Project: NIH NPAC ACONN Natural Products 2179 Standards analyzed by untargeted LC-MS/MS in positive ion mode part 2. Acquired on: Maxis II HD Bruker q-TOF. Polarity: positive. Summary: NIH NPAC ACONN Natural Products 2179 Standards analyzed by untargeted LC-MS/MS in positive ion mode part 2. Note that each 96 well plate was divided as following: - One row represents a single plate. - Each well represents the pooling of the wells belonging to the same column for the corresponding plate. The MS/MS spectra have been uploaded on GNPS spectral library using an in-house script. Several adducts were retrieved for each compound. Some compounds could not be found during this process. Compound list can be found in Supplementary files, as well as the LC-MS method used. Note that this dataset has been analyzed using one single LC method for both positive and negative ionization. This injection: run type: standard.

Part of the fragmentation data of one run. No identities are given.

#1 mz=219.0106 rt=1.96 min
Ion m/z & rel. int. \\
74.078 & 4 \\
79.022 & 4 \\
92.925 & 4 \\
97.010 & 9 \\
99.002 & 5 \\
106.072 & 4 \\
119.930 & 7 \\
125.973 & 7 \\
129.005 & 4 \\
141.000 & 37 \\
143.932 & 3 \\
143.986 & 29 \\
152.966 & 4 \\
158.954 & 10 \\
159.007 & 100 \\
168.948 & 4 \\
200.999 & 8 \\
219.009 & 16 \\

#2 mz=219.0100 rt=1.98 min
Ion m/z & rel. int. \\
110.985 & 4 \\
121.028 & 5 \\
134.956 & 4 \\
140.996 & 18 \\
143.983 & 29 \\
153.926 & 4 \\
157.007 & 5 \\
158.955 & 4 \\
159.007 & 100 \\
192.962 & 6 \\
201.005 & 9 \\
219.008 & 5 \\

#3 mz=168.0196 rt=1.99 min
Ion m/z & rel. int. \\
74.986 & 9 \\
91.984 & 14 \\
92.992 & 12 \\
96.025 & 12 \\
100.001 & 68 \\
101.004 & 26 \\
101.998 & 100 \\
102.971 & 11 \\
102.999 & 14 \\
103.990 & 14 \\
105.038 & 10 \\
108.017 & 69 \\
109.007 & 48 \\
109.995 & 9 \\
110.011 & 19 \\
120.979 & 10 \\
131.007 & 11 \\
138.018 & 55 \\
138.990 & 23 \\
151.999 & 13 \\
153.001 & 14 \\
155.024 & 10 \\

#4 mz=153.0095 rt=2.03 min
Ion m/z & rel. int. \\
78.995 & 47 \\
90.982 & 7 \\
97.008 & 100 \\
99.003 & 7 \\
101.014 & 48 \\
104.996 & 17 \\
109.011 & 30 \\
110.019 & 9 \\
115.021 & 9 \\
118.017 & 49 \\
120.990 & 9 \\
122.972 & 15 \\
123.011 & 25 \\
123.975 & 9 \\
125.001 & 12 \\
126.998 & 28 \\
134.921 & 7 \\
137.023 & 8 \\
137.922 & 9 \\
140.994 & 7 \\
141.017 & 16 \\
141.989 & 19 \\

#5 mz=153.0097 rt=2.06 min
Ion m/z & rel. int. \\
74.930 & 5 \\
78.995 & 42 \\
79.021 & 7 \\
81.007 & 6 \\
88.990 & 6 \\
90.978 & 5 \\
90.996 & 3 \\
97.007 & 100 \\
101.015 & 4 \\
104.958 & 3 \\
104.995 & 16 \\
105.096 & 5 \\
108.992 & 12 \\
109.009 & 11 \\
110.002 & 6 \\
110.019 & 25 \\
115.017 & 4 \\
118.016 & 3 \\
122.967 & 9 \\
132.013 & 9 \\
140.983 & 21 \\
141.016 & 14 \\

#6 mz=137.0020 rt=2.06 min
Ion m/z & rel. int. \\
76.998 & 16 \\
77.987 & 58 \\
86.003 & 22 \\
86.992 & 43 \\
87.904 & 4 \\
95.009 & 100 \\
95.999 & 69 \\
97.007 & 7 \\
103.995 & 6 \\
104.015 & 42 \\
106.994 & 5 \\
108.011 & 6 \\
108.961 & 3 \\
110.937 & 3 \\
116.005 & 14 \\
117.003 & 6 \\
125.010 & 4 \\

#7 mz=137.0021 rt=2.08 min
Ion m/z & rel. int. \\
76.997 & 8 \\
77.988 & 17 \\
86.003 & 24 \\
86.993 & 100 \\
87.928 & 4 \\
95.009 & 89 \\
95.999 & 94 \\
99.005 & 5 \\
100.984 & 4 \\
104.015 & 57 \\
107.992 & 6 \\
109.989 & 4 \\
116.005 & 11 \\
118.992 & 3 \\
125.013 & 9 \\
127.006 & 3 \\

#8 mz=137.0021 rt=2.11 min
Ion m/z & rel. int. \\
72.937 & 4 \\
74.012 & 4 \\
76.983 & 6 \\
77.987 & 29 \\
86.003 & 36 \\
86.961 & 4 \\
86.993 & 100 \\
87.983 & 5 \\
87.997 & 7 \\
94.047 & 4 \\
95.009 & 99 \\
96.000 & 73 \\
97.005 & 10 \\
97.959 & 4 \\
99.946 & 5 \\
100.985 & 6 \\
102.953 & 10 \\
104.012 & 8 \\
107.055 & 3 \\
116.006 & 20 \\
118.947 & 4 \\
125.011 & 6 \\

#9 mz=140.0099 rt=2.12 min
Ion m/z & rel. int. \\
78.994 & 38 \\
80.993 & 28 \\
84.914 & 18 \\
90.986 & 13 \\
92.984 & 20 \\
94.972 & 21 \\
97.007 & 100 \\
99.007 & 48 \\
101.993 & 34 \\
106.951 & 21 \\
110.008 & 60 \\
110.987 & 18 \\
117.018 & 24 \\
118.993 & 15 \\
119.011 & 14 \\
124.962 & 31 \\
125.000 & 14 \\
127.970 & 12 \\

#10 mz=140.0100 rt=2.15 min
Ion m/z & rel. int. \\
78.997 & 12 \\
80.991 & 17 \\
90.991 & 17 \\
96.921 & 10 \\
97.007 & 100 \\
98.955 & 24 \\
99.003 & 36 \\
101.993 & 15 \\
109.061 & 8 \\
109.961 & 11 \\
115.017 & 12 \\
116.991 & 13 \\
117.013 & 12 \\
118.996 & 8 \\
120.989 & 10 \\
124.964 & 59 \\
125.002 & 15 \\
125.973 & 20 \\
127.951 & 14 \\

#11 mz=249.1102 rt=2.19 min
Ion m/z & rel. int. \\
79.021 & 23 \\
95.012 & 18 \\
104.047 & 13 \\
124.990 & 12 \\
133.020 & 13 \\
134.981 & 12 \\
139.009 & 39 \\
140.995 & 14 \\
145.011 & 13 \\
145.102 & 12 \\
155.893 & 32 \\
157.020 & 32 \\
170.915 & 26 \\
171.908 & 21 \\
173.899 & 14 \\
175.031 & 30 \\
188.927 & 38 \\
193.054 & 18 \\
211.065 & 47 \\
223.064 & 31 \\
241.079 & 54 \\
249.109 & 100 \\

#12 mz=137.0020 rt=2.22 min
Ion m/z & rel. int. \\
76.981 & 3 \\
77.988 & 20 \\
86.003 & 11 \\
86.944 & 4 \\
86.993 & 63 \\
87.996 & 5 \\
95.010 & 100 \\
95.999 & 56 \\
97.005 & 7 \\
99.004 & 8 \\
104.014 & 21 \\
105.006 & 8 \\
108.010 & 4 \\
109.992 & 8 \\
116.006 & 23 \\

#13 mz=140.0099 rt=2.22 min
Ion m/z & rel. int. \\
76.959 & 15 \\
78.957 & 21 \\
78.996 & 16 \\
80.994 & 20 \\
88.991 & 16 \\
90.986 & 20 \\
96.969 & 18 \\
96.991 & 20 \\
97.009 & 100 \\
99.004 & 92 \\
102.995 & 24 \\
110.986 & 20 \\
117.011 & 29 \\
121.997 & 7 \\
122.962 & 18 \\
124.965 & 59 \\
127.950 & 13 \\
131.955 & 14 \\

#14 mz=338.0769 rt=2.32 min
Ion m/z & rel. int. \\
95.086 & 20 \\
97.030 & 33 \\
98.975 & 20 \\
103.955 & 21 \\
105.034 & 100 \\
119.958 & 26 \\
151.073 & 24 \\
158.997 & 19 \\
161.009 & 29 \\
179.006 & 21 \\
197.015 & 18 \\
197.978 & 37 \\
199.010 & 23 \\
215.024 & 46 \\
217.988 & 18 \\
233.030 & 23 \\
235.024 & 26 \\
253.035 & 20 \\
257.016 & 20 \\
260.063 & 34 \\
269.064 & 26 \\
271.049 & 67 \\

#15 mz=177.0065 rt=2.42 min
Ion m/z & rel. int. \\
76.997 & 9 \\
86.004 & 28 \\
86.994 & 11 \\
87.995 & 4 \\
91.054 & 6 \\
95.010 & 100 \\
96.006 & 23 \\
97.003 & 11 \\
104.014 & 38 \\
105.011 & 7 \\
106.011 & 3 \\
107.999 & 3 \\
108.996 & 3 \\
109.987 & 3 \\
116.006 & 22 \\
117.004 & 20 \\
117.999 & 9 \\
125.011 & 14 \\
126.009 & 13 \\
127.007 & 3 \\
146.010 & 3 \\
147.005 & 14 \\

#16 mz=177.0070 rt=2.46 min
Ion m/z & rel. int. \\
77.987 & 4 \\
86.003 & 26 \\
86.993 & 13 \\
87.992 & 7 \\
91.056 & 5 \\
95.009 & 100 \\
96.006 & 25 \\
97.003 & 8 \\
104.014 & 47 \\
105.013 & 7 \\
108.996 & 6 \\
116.006 & 23 \\
117.002 & 19 \\
117.999 & 10 \\
125.011 & 12 \\
126.010 & 10 \\
146.009 & 3 \\
147.005 & 14 \\

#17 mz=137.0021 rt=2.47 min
Ion m/z & rel. int. \\
69.987 & 4 \\
71.006 & 3 \\
72.941 & 4 \\
76.998 & 11 \\
77.988 & 37 \\
79.023 & 4 \\
86.003 & 35 \\
86.993 & 51 \\
88.001 & 8 \\
91.053 & 5 \\
95.009 & 100 \\
95.998 & 50 \\
97.003 & 4 \\
104.015 & 39 \\
105.006 & 3 \\
107.989 & 3 \\
116.010 & 16 \\
116.995 & 4 \\
120.965 & 3 \\
125.010 & 5 \\

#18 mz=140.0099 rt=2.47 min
Ion m/z & rel. int. \\
79.021 & 12 \\
80.990 & 10 \\
90.981 & 8 \\
97.008 & 100 \\
99.001 & 61 \\
101.996 & 21 \\
105.033 & 14 \\
106.952 & 13 \\
106.994 & 16 \\
109.000 & 21 \\
110.010 & 21 \\
110.984 & 8 \\
111.009 & 15 \\
117.015 & 38 \\
123.979 & 14 \\
124.965 & 81 \\
125.003 & 34 \\
126.887 & 7 \\
134.961 & 9 \\

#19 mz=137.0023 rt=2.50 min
Ion m/z & rel. int. \\
70.981 & 3 \\
70.994 & 4 \\
76.999 & 8 \\
77.988 & 31 \\
78.021 & 4 \\
78.047 & 4 \\
86.003 & 26 \\
86.993 & 67 \\
87.049 & 3 \\
88.001 & 4 \\
90.002 & 4 \\
94.986 & 5 \\
95.010 & 100 \\
96.000 & 68 \\
96.996 & 6 \\
99.003 & 6 \\
102.952 & 6 \\
103.989 & 3 \\
104.014 & 44 \\
105.001 & 5 \\
116.004 & 22 \\
120.964 & 4 \\

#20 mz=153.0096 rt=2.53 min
Ion m/z & rel. int. \\
74.931 & 9 \\
78.997 & 32 \\
79.024 & 17 \\
90.947 & 14 \\
97.007 & 100 \\
100.945 & 15 \\
101.013 & 48 \\
105.918 & 7 \\
106.973 & 12 \\
108.990 & 22 \\
109.026 & 20 \\
110.018 & 21 \\
115.020 & 12 \\
119.906 & 18 \\
122.973 & 11 \\
123.010 & 9 \\
137.914 & 8 \\
139.000 & 45 \\
140.981 & 56 \\
141.015 & 23 \\
141.985 & 8 \\
150.965 & 8 \\

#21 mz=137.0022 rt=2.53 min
Ion m/z & rel. int. \\
74.010 & 4 \\
76.999 & 18 \\
77.986 & 13 \\
86.004 & 29 \\
86.993 & 100 \\
87.990 & 3 \\
89.003 & 3 \\
89.923 & 6 \\
95.010 & 92 \\
95.999 & 100 \\
97.002 & 7 \\
97.994 & 6 \\
98.056 & 6 \\
99.006 & 7 \\
104.013 & 41 \\
105.008 & 3 \\
109.986 & 4 \\
116.006 & 10 \\
116.996 & 7 \\
119.922 & 6 \\
125.011 & 3 \\

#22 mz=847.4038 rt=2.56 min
Ion m/z & rel. int. \\
273.147 & 15 \\
435.201 & 100 \\
436.206 & 19 \\
437.209 & 3 \\

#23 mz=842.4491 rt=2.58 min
Ion m/z & rel. int. \\
107.088 & 24 \\
109.102 & 37 \\
117.071 & 27 \\
131.086 & 28 \\
133.106 & 24 \\
139.062 & 20 \\
145.100 & 18 \\
147.118 & 45 \\
157.100 & 41 \\
159.118 & 52 \\
161.124 & 20 \\
167.104 & 21 \\
177.127 & 18 \\
187.148 & 53 \\
205.160 & 100 \\
206.160 & 32 \\
233.154 & 88 \\
251.166 & 88 \\
279.044 & 20 \\
325.140 & 19 \\
430.215 & 21 \\
430.247 & 30 \\

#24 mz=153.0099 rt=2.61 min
Ion m/z & rel. int. \\
74.936 & 11 \\
78.998 & 17 \\
81.059 & 12 \\
87.960 & 15 \\
88.955 & 13 \\
97.007 & 100 \\
101.011 & 13 \\
102.012 & 18 \\
104.965 & 12 \\
109.012 & 54 \\
110.017 & 33 \\
116.987 & 11 \\
118.015 & 43 \\
118.985 & 12 \\
120.986 & 9 \\
122.973 & 19 \\
123.010 & 14 \\
123.976 & 10 \\
132.012 & 15 \\
140.946 & 9 \\
141.017 & 18 \\
150.968 & 15 \\

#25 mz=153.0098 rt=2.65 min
Ion m/z & rel. int. \\
78.996 & 37 \\
80.024 & 8 \\
90.977 & 11 \\
92.953 & 13 \\
97.008 & 96 \\
101.013 & 48 \\
102.047 & 12 \\
104.960 & 6 \\
106.975 & 15 \\
108.991 & 16 \\
109.010 & 32 \\
109.988 & 8 \\
110.020 & 100 \\
122.972 & 17 \\
123.008 & 30 \\
136.938 & 7 \\
139.005 & 8 \\
140.978 & 48 \\
141.017 & 26 \\
141.989 & 9 \\
142.023 & 10 \\

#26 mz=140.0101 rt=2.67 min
Ion m/z & rel. int. \\
78.996 & 50 \\
80.994 & 26 \\
87.987 & 10 \\
90.988 & 37 \\
96.994 & 20 \\
97.008 & 58 \\
99.004 & 89 \\
106.953 & 15 \\
107.962 & 15 \\
118.018 & 52 \\
122.024 & 16 \\
122.986 & 20 \\
124.909 & 28 \\
124.966 & 100 \\
125.006 & 20 \\
126.966 & 17 \\
126.981 & 16 \\

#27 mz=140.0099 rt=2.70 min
Ion m/z & rel. int. \\
76.963 & 20 \\
78.995 & 32 \\
79.019 & 14 \\
80.996 & 14 \\
90.962 & 12 \\
96.983 & 12 \\
97.007 & 60 \\
99.003 & 100 \\
101.990 & 14 \\
102.987 & 10 \\
106.965 & 18 \\
108.997 & 11 \\
110.011 & 9 \\
116.999 & 17 \\
118.989 & 11 \\
122.986 & 8 \\
124.946 & 13 \\
124.966 & 64 \\
125.970 & 14 \\
126.964 & 11 \\

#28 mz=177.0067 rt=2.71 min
Ion m/z & rel. int. \\
76.997 & 4 \\
77.990 & 5 \\
78.996 & 4 \\
86.003 & 30 \\
87.000 & 12 \\
95.009 & 100 \\
96.006 & 37 \\
97.003 & 6 \\
104.014 & 37 \\
105.012 & 10 \\
106.012 & 4 \\
108.995 & 9 \\
116.006 & 26 \\
117.004 & 19 \\
118.000 & 20 \\
118.994 & 4 \\
125.012 & 12 \\
126.008 & 8 \\
147.003 & 6 \\

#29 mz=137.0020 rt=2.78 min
Ion m/z & rel. int. \\
76.999 & 11 \\
77.894 & 4 \\
77.985 & 9 \\
78.012 & 4 \\
78.992 & 4 \\
79.020 & 15 \\
86.002 & 23 \\
86.993 & 89 \\
87.925 & 6 \\
87.997 & 14 \\
95.009 & 100 \\
95.998 & 90 \\
96.988 & 6 \\
97.003 & 8 \\
100.990 & 6 \\
102.953 & 11 \\
103.993 & 8 \\
104.016 & 69 \\
106.999 & 4 \\
108.010 & 6 \\
116.007 & 13 \\
125.005 & 9 \\

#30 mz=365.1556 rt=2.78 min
Ion m/z & rel. int. \\
106.128 & 19 \\
123.083 & 18 \\
133.104 & 26 \\
142.066 & 16 \\
142.998 & 22 \\
143.070 & 14 \\
148.071 & 15 \\
163.023 & 16 \\
177.126 & 13 \\
187.056 & 17 \\
241.067 & 13 \\
257.066 & 26 \\
259.079 & 23 \\
274.115 & 14 \\
276.136 & 17 \\
277.080 & 16 \\
297.097 & 17 \\
300.092 & 15 \\
335.116 & 22 \\
335.155 & 100 \\
335.657 & 26 \\
344.153 & 16 \\

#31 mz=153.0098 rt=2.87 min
Ion m/z & rel. int. \\
72.998 & 18 \\
74.926 & 30 \\
78.994 & 15 \\
89.938 & 11 \\
93.983 & 9 \\
97.006 & 100 \\
99.009 & 11 \\
101.014 & 51 \\
106.976 & 22 \\
108.996 & 19 \\
109.011 & 34 \\
110.017 & 15 \\
121.001 & 20 \\
122.971 & 18 \\
123.009 & 69 \\
123.975 & 15 \\
126.993 & 9 \\
134.935 & 11 \\
137.024 & 17 \\
138.997 & 21 \\
140.978 & 57 \\
141.016 & 61 \\

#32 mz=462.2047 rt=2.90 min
Ion m/z & rel. int. \\
79.022 & 21 \\
98.975 & 58 \\
116.986 & 44 \\
119.083 & 27 \\
121.102 & 22 \\
133.099 & 22 \\
134.997 & 29 \\
152.989 & 34 \\
176.990 & 96 \\
187.152 & 25 \\
189.166 & 25 \\
194.998 & 100 \\
213.010 & 42 \\
237.020 & 48 \\
255.004 & 33 \\
255.042 & 21 \\
340.195 & 27 \\
351.177 & 27 \\
362.202 & 37 \\
370.198 & 38 \\
384.160 & 20 \\
384.196 & 38 \\

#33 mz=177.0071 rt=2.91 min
Ion m/z & rel. int. \\
76.998 & 7 \\
77.992 & 8 \\
78.992 & 3 \\
86.003 & 39 \\
86.994 & 14 \\
87.997 & 8 \\
95.009 & 100 \\
96.006 & 29 \\
97.004 & 8 \\
99.007 & 3 \\
104.015 & 48 \\
105.012 & 17 \\
107.002 & 4 \\
116.007 & 21 \\
117.003 & 28 \\
118.001 & 10 \\
125.012 & 14 \\
126.009 & 10 \\
146.008 & 5 \\
147.005 & 7 \\

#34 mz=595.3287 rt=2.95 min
Ion m/z & rel. int. \\
79.020 & 100 \\
97.064 & 6 \\
111.081 & 10 \\
113.059 & 12 \\
123.080 & 10 \\
139.074 & 9 \\
159.118 & 9 \\
161.132 & 9 \\
165.092 & 9 \\
173.095 & 7 \\
175.107 & 10 \\
177.132 & 9 \\
189.126 & 9 \\
203.146 & 6 \\
227.145 & 6 \\
325.203 & 6 \\
341.223 & 7 \\
387.218 & 16 \\
463.285 & 15 \\
481.298 & 63 \\
482.301 & 8 \\
499.309 & 45 \\

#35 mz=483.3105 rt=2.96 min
Ion m/z & rel. int. \\
97.065 & 15 \\
119.086 & 16 \\
123.080 & 45 \\
133.099 & 15 \\
135.080 & 10 \\
139.112 & 20 \\
145.100 & 9 \\
147.116 & 10 \\
149.096 & 43 \\
153.128 & 14 \\
159.117 & 26 \\
171.116 & 10 \\
187.112 & 12 \\
189.130 & 13 \\
189.164 & 9 \\
257.153 & 10 \\
309.224 & 11 \\
327.231 & 13 \\
369.242 & 20 \\
465.298 & 24 \\
466.304 & 10 \\
483.315 & 100 \\

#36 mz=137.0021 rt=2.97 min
Ion m/z & rel. int. \\
77.987 & 27 \\
78.996 & 9 \\
86.003 & 36 \\
86.992 & 91 \\
87.929 & 5 \\
87.996 & 14 \\
89.999 & 3 \\
95.009 & 100 \\
95.997 & 60 \\
97.003 & 8 \\
100.942 & 3 \\
102.954 & 8 \\
104.013 & 45 \\
105.004 & 3 \\
107.989 & 3 \\
109.990 & 9 \\
116.006 & 28 \\
118.944 & 5 \\
125.013 & 3 \\

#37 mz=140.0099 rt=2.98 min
Ion m/z & rel. int. \\
78.996 & 23 \\
80.992 & 14 \\
86.993 & 13 \\
88.991 & 27 \\
90.997 & 19 \\
91.967 & 15 \\
97.007 & 28 \\
99.003 & 100 \\
101.992 & 29 \\
108.995 & 15 \\
115.018 & 20 \\
116.999 & 19 \\
117.014 & 17 \\
119.015 & 18 \\
121.953 & 21 \\
122.973 & 23 \\
124.964 & 66 \\
125.001 & 32 \\
125.980 & 23 \\
129.966 & 19 \\

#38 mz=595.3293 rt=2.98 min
Ion m/z & rel. int. \\
79.022 & 98 \\
85.071 & 20 \\
109.100 & 18 \\
123.080 & 25 \\
135.076 & 30 \\
149.068 & 19 \\
159.121 & 20 \\
161.094 & 20 \\
171.121 & 33 \\
191.077 & 19 \\
215.105 & 18 \\
305.176 & 23 \\
325.221 & 33 \\
387.215 & 46 \\
455.316 & 19 \\
463.292 & 21 \\
481.297 & 100 \\
482.274 & 24 \\
499.304 & 52 \\
527.320 & 17 \\
528.496 & 19 \\
555.341 & 18 \\

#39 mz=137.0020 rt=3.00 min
Ion m/z & rel. int. \\
77.927 & 3 \\
77.986 & 23 \\
78.989 & 4 \\
81.994 & 3 \\
85.973 & 4 \\
86.002 & 21 \\
86.992 & 56 \\
87.995 & 9 \\
95.009 & 100 \\
95.999 & 86 \\
97.005 & 14 \\
99.004 & 6 \\
100.000 & 3 \\
104.013 & 51 \\
108.013 & 4 \\
116.007 & 8 \\

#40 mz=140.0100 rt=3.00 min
Ion m/z & rel. int. \\
76.885 & 8 \\
78.996 & 36 \\
80.025 & 13 \\
80.988 & 21 \\
91.922 & 11 \\
97.007 & 61 \\
99.002 & 100 \\
110.013 & 19 \\
117.009 & 16 \\
120.023 & 8 \\
124.966 & 14 \\
127.952 & 8 \\

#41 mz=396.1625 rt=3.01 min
Ion m/z & rel. int. \\
79.022 & 29 \\
95.084 & 26 \\
105.066 & 24 \\
107.083 & 21 \\
135.083 & 26 \\
136.090 & 24 \\
145.098 & 33 \\
149.095 & 29 \\
150.952 & 62 \\
153.957 & 24 \\
168.962 & 100 \\
198.955 & 21 \\
210.956 & 24 \\
223.062 & 33 \\
241.074 & 26 \\
259.085 & 43 \\
279.145 & 44 \\
288.152 & 34 \\
318.151 & 24 \\
327.159 & 76 \\
336.163 & 24 \\
357.158 & 35 \\

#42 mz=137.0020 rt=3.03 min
Ion m/z & rel. int. \\
77.985 & 19 \\
86.004 & 39 \\
86.992 & 100 \\
88.990 & 4 \\
95.009 & 91 \\
95.998 & 94 \\
97.005 & 6 \\
100.982 & 4 \\
102.952 & 6 \\
104.015 & 51 \\
105.018 & 14 \\
106.010 & 5 \\
107.002 & 7 \\
108.010 & 6 \\
116.006 & 17 \\
116.136 & 3 \\
120.963 & 3 \\
125.010 & 6 \\

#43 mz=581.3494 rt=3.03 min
Ion m/z & rel. int. \\
79.021 & 100 \\
119.084 & 33 \\
131.088 & 18 \\
147.120 & 19 \\
157.099 & 17 \\
159.117 & 37 \\
171.115 & 18 \\
173.132 & 25 \\
175.145 & 27 \\
185.134 & 30 \\
189.128 & 34 \\
191.142 & 23 \\
201.162 & 27 \\
203.179 & 20 \\
391.305 & 19 \\
403.301 & 17 \\
421.322 & 17 \\
431.296 & 16 \\
449.309 & 43 \\
450.310 & 20 \\
457.330 & 21 \\
467.316 & 23 \\

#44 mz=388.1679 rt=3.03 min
Ion m/z & rel. int. \\
79.021 & 92 \\
119.085 & 43 \\
121.101 & 100 \\
134.979 & 95 \\
150.064 & 37 \\
152.944 & 44 \\
152.990 & 55 \\
170.957 & 51 \\
171.002 & 71 \\
190.961 & 59 \\
206.146 & 33 \\
231.140 & 38 \\
250.965 & 52 \\
270.144 & 49 \\
277.112 & 67 \\
280.155 & 67 \\
288.158 & 81 \\
319.161 & 45 \\
327.151 & 66 \\
328.149 & 44 \\
336.169 & 70 \\
377.201 & 42 \\

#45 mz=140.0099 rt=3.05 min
Ion m/z & rel. int. \\
77.989 & 38 \\
78.992 & 69 \\
80.994 & 29 \\
88.990 & 27 \\
97.007 & 87 \\
99.003 & 100 \\
110.010 & 30 \\
117.014 & 28 \\
118.916 & 10 \\
122.943 & 21 \\
124.965 & 23 \\
125.972 & 84 \\
131.998 & 21 \\

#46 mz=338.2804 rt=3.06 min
Ion m/z & rel. int. \\
74.060 & 1 \\
85.075 & 2 \\
97.074 & 3 \\
98.097 & 3 \\
116.072 & 5 \\
124.079 & 2 \\
125.103 & 6 \\
135.089 & 2 \\
142.089 & 9 \\
153.128 & 2 \\
154.135 & 6 \\
156.968 & 2 \\
159.116 & 2 \\
166.137 & 8 \\
208.147 & 2 \\
218.911 & 2 \\
226.155 & 22 \\
227.154 & 2 \\
250.085 & 2 \\
254.220 & 1 \\
260.017 & 2 \\
338.281 & 100 \\

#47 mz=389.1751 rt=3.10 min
Ion m/z & rel. int. \\
95.085 & 34 \\
105.071 & 44 \\
107.087 & 33 \\
119.084 & 26 \\
131.085 & 25 \\
133.102 & 35 \\
134.979 & 95 \\
145.101 & 34 \\
152.989 & 100 \\
171.001 & 45 \\
189.164 & 23 \\
212.992 & 24 \\
226.149 & 24 \\
232.148 & 52 \\
241.154 & 61 \\
250.162 & 26 \\
256.150 & 26 \\
265.156 & 42 \\
271.155 & 54 \\
350.169 & 24 \\
359.175 & 66 \\
359.680 & 38 \\

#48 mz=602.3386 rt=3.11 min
Ion m/z & rel. int. \\
109.100 & 19 \\
119.084 & 18 \\
121.102 & 18 \\
133.101 & 25 \\
145.103 & 18 \\
163.149 & 18 \\
187.147 & 25 \\
201.169 & 19 \\
235.141 & 19 \\
475.313 & 23 \\
479.299 & 20 \\
493.325 & 32 \\
525.319 & 30 \\
532.338 & 28 \\
532.837 & 26 \\
543.301 & 25 \\
559.302 & 21 \\
562.316 & 27 \\
563.332 & 100 \\
563.833 & 40 \\
564.348 & 32 \\
579.324 & 18 \\

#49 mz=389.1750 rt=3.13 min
Ion m/z & rel. int. \\
93.070 & 21 \\
95.085 & 22 \\
105.069 & 29 \\
107.086 & 23 \\
119.087 & 37 \\
121.102 & 21 \\
131.085 & 26 \\
133.100 & 21 \\
134.980 & 55 \\
152.988 & 100 \\
170.997 & 38 \\
172.952 & 41 \\
202.103 & 23 \\
212.996 & 20 \\
217.144 & 21 \\
223.141 & 25 \\
232.162 & 23 \\
234.143 & 24 \\
241.155 & 29 \\
250.973 & 43 \\
359.175 & 70 \\
359.666 & 39 \\

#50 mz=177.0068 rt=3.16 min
Ion m/z & rel. int. \\
77.993 & 5 \\
86.003 & 25 \\
87.000 & 12 \\
87.998 & 5 \\
88.994 & 4 \\
95.009 & 100 \\
96.006 & 25 \\
96.996 & 8 \\
104.014 & 50 \\
105.012 & 6 \\
107.001 & 5 \\
108.011 & 3 \\
108.995 & 7 \\
116.006 & 22 \\
117.004 & 19 \\
118.002 & 6 \\
125.011 & 13 \\
126.010 & 8 \\
147.006 & 13 \\

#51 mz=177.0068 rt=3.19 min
Ion m/z & rel. int. \\
77.001 & 4 \\
77.988 & 5 \\
86.003 & 37 \\
86.999 & 20 \\
87.996 & 12 \\
91.054 & 5 \\
95.010 & 100 \\
96.006 & 41 \\
97.004 & 12 \\
104.015 & 57 \\
105.013 & 11 \\
107.000 & 3 \\
108.011 & 3 \\
108.992 & 4 \\
116.005 & 25 \\
117.003 & 19 \\
118.001 & 5 \\
118.999 & 3 \\
125.012 & 15 \\
126.008 & 14 \\
146.003 & 3 \\
147.005 & 7 \\

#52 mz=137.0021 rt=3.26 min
Ion m/z & rel. int. \\
76.981 & 6 \\
76.999 & 6 \\
77.986 & 12 \\
78.014 & 5 \\
79.021 & 4 \\
80.010 & 6 \\
82.921 & 4 \\
86.003 & 50 \\
86.993 & 90 \\
87.915 & 3 \\
87.931 & 4 \\
87.992 & 7 \\
95.009 & 100 \\
95.973 & 6 \\
95.998 & 82 \\
97.002 & 10 \\
104.015 & 32 \\
106.007 & 4 \\
106.999 & 5 \\
116.006 & 14 \\
116.997 & 4 \\
126.001 & 3 \\

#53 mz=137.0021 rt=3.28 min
Ion m/z & rel. int. \\
70.977 & 4 \\
76.994 & 7 \\
77.987 & 32 \\
86.005 & 7 \\
86.992 & 100 \\
87.928 & 5 \\
95.009 & 71 \\
95.999 & 54 \\
96.999 & 3 \\
97.988 & 4 \\
99.004 & 3 \\
100.992 & 7 \\
104.014 & 54 \\
107.018 & 5 \\
107.990 & 7 \\
108.010 & 8 \\
116.005 & 31 \\
116.149 & 5 \\
125.009 & 8 \\

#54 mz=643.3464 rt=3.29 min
Ion m/z & rel. int. \\
107.085 & 11 \\
119.088 & 6 \\
121.101 & 13 \\
131.086 & 49 \\
136.970 & 8 \\
145.100 & 31 \\
149.058 & 6 \\
149.096 & 69 \\
153.056 & 13 \\
154.985 & 8 \\
163.115 & 20 \\
165.092 & 11 \\
167.107 & 36 \\
173.099 & 9 \\
191.108 & 63 \\
192.114 & 9 \\
209.119 & 100 \\
210.121 & 8 \\
227.132 & 11 \\
272.096 & 5 \\
389.216 & 7 \\
417.228 & 18 \\

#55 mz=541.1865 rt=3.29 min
Ion m/z & rel. int. \\
183.080 & 7 \\
200.081 & 6 \\
211.076 & 17 \\
212.079 & 7 \\
215.105 & 6 \\
225.053 & 8 \\
226.063 & 27 \\
227.068 & 12 \\
228.075 & 9 \\
241.088 & 37 \\
242.092 & 43 \\
243.102 & 18 \\
255.070 & 9 \\
256.072 & 6 \\
269.080 & 21 \\
270.089 & 26 \\
271.096 & 100 \\
272.102 & 24 \\
478.143 & 6 \\
509.165 & 8 \\
510.145 & 8 \\
541.188 & 15 \\

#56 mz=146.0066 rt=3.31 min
Ion m/z & rel. int. \\
70.957 & 44 \\
71.929 & 24 \\
72.935 & 52 \\
74.011 & 21 \\
77.913 & 30 \\
77.987 & 26 \\
86.001 & 26 \\
86.994 & 74 \\
88.914 & 20 \\
88.967 & 55 \\
90.949 & 44 \\
94.977 & 21 \\
95.009 & 100 \\
95.998 & 76 \\
104.013 & 91 \\
116.006 & 57 \\
118.926 & 30 \\
124.990 & 19 \\
129.927 & 32 \\
133.998 & 18 \\
135.980 & 27 \\
137.939 & 18 \\

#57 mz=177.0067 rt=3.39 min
Ion m/z & rel. int. \\
76.998 & 6 \\
77.996 & 4 \\
86.002 & 23 \\
86.998 & 16 \\
87.999 & 7 \\
91.054 & 4 \\
95.009 & 100 \\
96.007 & 21 \\
97.003 & 11 \\
104.016 & 44 \\
105.013 & 16 \\
107.001 & 6 \\
108.996 & 4 \\
116.005 & 20 \\
117.004 & 14 \\
118.002 & 10 \\
119.991 & 3 \\
125.012 & 16 \\
126.008 & 6 \\
146.007 & 5 \\
147.006 & 7 \\

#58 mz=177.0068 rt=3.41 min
Ion m/z & rel. int. \\
77.000 & 12 \\
86.003 & 43 \\
86.996 & 12 \\
87.996 & 11 \\
91.055 & 4 \\
95.009 & 100 \\
96.006 & 42 \\
96.998 & 8 \\
97.994 & 3 \\
104.014 & 66 \\
105.013 & 15 \\
106.014 & 6 \\
108.009 & 5 \\
108.993 & 11 \\
111.981 & 4 \\
116.006 & 35 \\
117.003 & 26 \\
118.000 & 14 \\
125.008 & 12 \\
126.010 & 13 \\
146.007 & 8 \\
147.005 & 14 \\

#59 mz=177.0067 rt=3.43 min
Ion m/z & rel. int. \\
76.998 & 10 \\
77.999 & 5 \\
86.003 & 19 \\
86.996 & 25 \\
94.984 & 4 \\
95.009 & 100 \\
96.003 & 43 \\
97.001 & 8 \\
103.995 & 7 \\
104.014 & 47 \\
105.013 & 11 \\
107.002 & 4 \\
107.995 & 4 \\
108.995 & 9 \\
116.005 & 26 \\
117.006 & 20 \\
118.001 & 14 \\
118.995 & 4 \\
125.009 & 4 \\
126.010 & 9 \\
147.007 & 10 \\
148.003 & 3 \\

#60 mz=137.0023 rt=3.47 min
Ion m/z & rel. int. \\
69.985 & 3 \\
75.990 & 3 \\
76.079 & 3 \\
76.988 & 4 \\
77.001 & 4 \\
77.987 & 18 \\
79.020 & 5 \\
86.003 & 22 \\
86.993 & 90 \\
87.123 & 4 \\
87.924 & 3 \\
95.010 & 100 \\
95.999 & 56 \\
97.005 & 6 \\
99.002 & 5 \\
102.953 & 4 \\
104.014 & 48 \\
105.014 & 7 \\
108.010 & 6 \\
113.021 & 4 \\
116.005 & 18 \\
118.004 & 3 \\

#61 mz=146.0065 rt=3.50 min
Ion m/z & rel. int. \\
70.957 & 8 \\
71.931 & 8 \\
72.938 & 11 \\
77.001 & 16 \\
78.012 & 6 \\
86.002 & 41 \\
86.977 & 5 \\
86.993 & 31 \\
87.998 & 8 \\
90.946 & 6 \\
95.008 & 100 \\
95.998 & 29 \\
97.005 & 8 \\
99.007 & 7 \\
104.014 & 25 \\
116.006 & 17 \\
116.907 & 9 \\
117.005 & 6 \\
120.964 & 7 \\
134.919 & 10 \\
135.918 & 10 \\
142.949 & 7 \\

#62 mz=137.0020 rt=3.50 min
Ion m/z & rel. int. \\
69.972 & 7 \\
76.999 & 16 \\
77.988 & 39 \\
79.018 & 7 \\
86.003 & 17 \\
86.992 & 69 \\
87.928 & 6 \\
87.981 & 8 \\
88.000 & 14 \\
95.009 & 100 \\
96.000 & 82 \\
96.998 & 6 \\
99.005 & 6 \\
104.015 & 65 \\
105.018 & 4 \\
107.987 & 4 \\
108.010 & 11 \\
116.002 & 6 \\
118.015 & 5 \\
125.007 & 10 \\

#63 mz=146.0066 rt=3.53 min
Ion m/z & rel. int. \\
71.925 & 16 \\
72.927 & 14 \\
72.943 & 10 \\
73.937 & 10 \\
77.000 & 15 \\
78.011 & 10 \\
86.993 & 21 \\
88.966 & 9 \\
90.947 & 60 \\
91.950 & 10 \\
92.946 & 10 \\
95.009 & 100 \\
95.997 & 33 \\
97.003 & 12 \\
104.015 & 36 \\
108.959 & 36 \\
116.910 & 18 \\
118.946 & 14 \\
120.932 & 11 \\
125.012 & 17 \\
134.920 & 24 \\
134.958 & 11 \\
